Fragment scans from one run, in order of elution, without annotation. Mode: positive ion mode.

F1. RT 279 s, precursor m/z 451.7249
148.8329/3.8
202.7777/3.5
279.1464/3.6
345.6603/4.0
352.6771/6.9
367.1851/4.5
395.1817/5.1
418.0095/3.7
433.2320/3.8
437.1747/3.7
437.7348/7.6
438.2254/7.7
438.7317/6.2
451.7285/100.0

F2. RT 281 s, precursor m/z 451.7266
235.0949/1.2
266.1334/2.0
290.1411/1.5
296.1331/1.9
297.1314/1.3
345.6668/3.8
346.1714/1.8
381.1844/2.7
388.2008/2.2
402.2125/1.8
402.7122/1.3
437.7281/6.4
438.2297/3.3
451.7268/100.0

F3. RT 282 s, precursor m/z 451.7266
296.1296/1.3
310.1473/1.9
315.6758/1.3
345.6667/2.3
350.6646/2.5
381.1921/2.2
388.1926/0.9
389.2056/1.4
402.2043/1.2
416.2245/0.9
437.7259/5.6
438.2356/2.9
442.7252/0.9
451.7273/100.0

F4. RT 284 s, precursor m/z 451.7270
221.0943/3.2
296.1365/2.0
315.6696/1.6
316.1716/1.5
345.6706/2.7
352.6747/1.5
353.1789/3.0
402.1977/2.1
402.7162/2.9
409.7003/3.5
437.7272/5.9
438.2345/5.2
442.7220/1.6
451.7246/100.0

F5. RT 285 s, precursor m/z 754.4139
199.1065/12.1
217.1358/15.5
227.1032/34.1
245.1271/10.2
340.1878/30.6
397.2061/21.3
471.2164/10.1
482.2978/7.9
510.2305/7.4
510.2931/13.9
585.3152/7.7
641.3406/13.3
642.3314/7.1
754.4099/100.0

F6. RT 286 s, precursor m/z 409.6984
130.0691/13.2
161.1293/10.0
168.0985/10.3
187.0736/9.0
200.0979/10.9
250.0802/12.5
295.2012/9.6
323.1416/8.4
330.1169/9.3
359.2597/10.6
368.8871/11.6
376.1772/10.0
395.7073/15.8
409.6929/100.0

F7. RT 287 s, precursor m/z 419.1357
181.0465/5.3
190.1239/6.1
238.0248/6.1
272.0785/7.8
317.0491/6.6
331.0484/7.6
341.0554/6.2
346.0633/6.2
371.0757/8.9
374.0711/9.9
389.0847/67.0
390.0885/15.0
404.1090/22.2
419.1350/100.0

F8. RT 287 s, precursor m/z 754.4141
158.0863/12.7
199.1105/21.0
211.1498/15.9
244.1232/25.0
245.1240/14.5
304.9909/12.7
337.0987/31.2
338.1074/14.1
340.1904/25.4
397.2075/21.4
437.2514/17.7
471.2312/12.3
510.2907/26.4
754.4151/100.0

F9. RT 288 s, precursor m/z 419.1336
151.0487/13.4
197.0103/14.7
240.0324/13.4
277.0328/17.7
302.0172/16.5
331.0493/19.0
331.2129/14.3
339.0226/13.4
373.0423/18.2
389.0924/22.1
401.3108/14.3
404.1143/19.5
417.1199/32.9
419.1386/100.0

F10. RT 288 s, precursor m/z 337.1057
95.0131/3.1
130.0883/1.8
150.0270/1.8
161.0973/2.1
201.0653/1.9
238.0894/1.9
272.3264/2.1
273.1467/2.0
282.0954/21.9
283.0987/1.9
292.1144/2.2
294.1013/8.5
297.1704/1.9
337.1040/100.0

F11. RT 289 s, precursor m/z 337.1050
145.1209/4.1
199.0503/4.8
228.0841/4.9
251.0954/5.6
273.0949/6.6
282.0936/100.0
283.0972/10.3
285.1006/9.6
291.1014/5.8
294.1024/33.1
296.1063/4.4
305.1091/5.8
314.1109/4.5
337.1048/61.1

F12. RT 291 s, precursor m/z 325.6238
95.0110/100.0
113.9634/59.1
175.0779/57.8
177.0844/50.7
177.1281/53.5
199.0786/77.4
232.0602/74.7
241.0768/59.1
274.8808/57.8
282.0912/76.1
287.0399/52.1
293.0917/95.8
294.0729/59.1
302.0996/87.3

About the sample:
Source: Citrus sinensis
Mass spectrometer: maXis 4G
Preparation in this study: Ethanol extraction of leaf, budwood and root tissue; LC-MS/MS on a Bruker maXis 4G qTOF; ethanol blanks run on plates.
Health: Non-Survivor
Material: Budwood
Extract: ethanol
Genotype: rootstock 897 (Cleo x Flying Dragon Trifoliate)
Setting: orchard grove
Disease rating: 1
Strain: Ruby Red scion
Data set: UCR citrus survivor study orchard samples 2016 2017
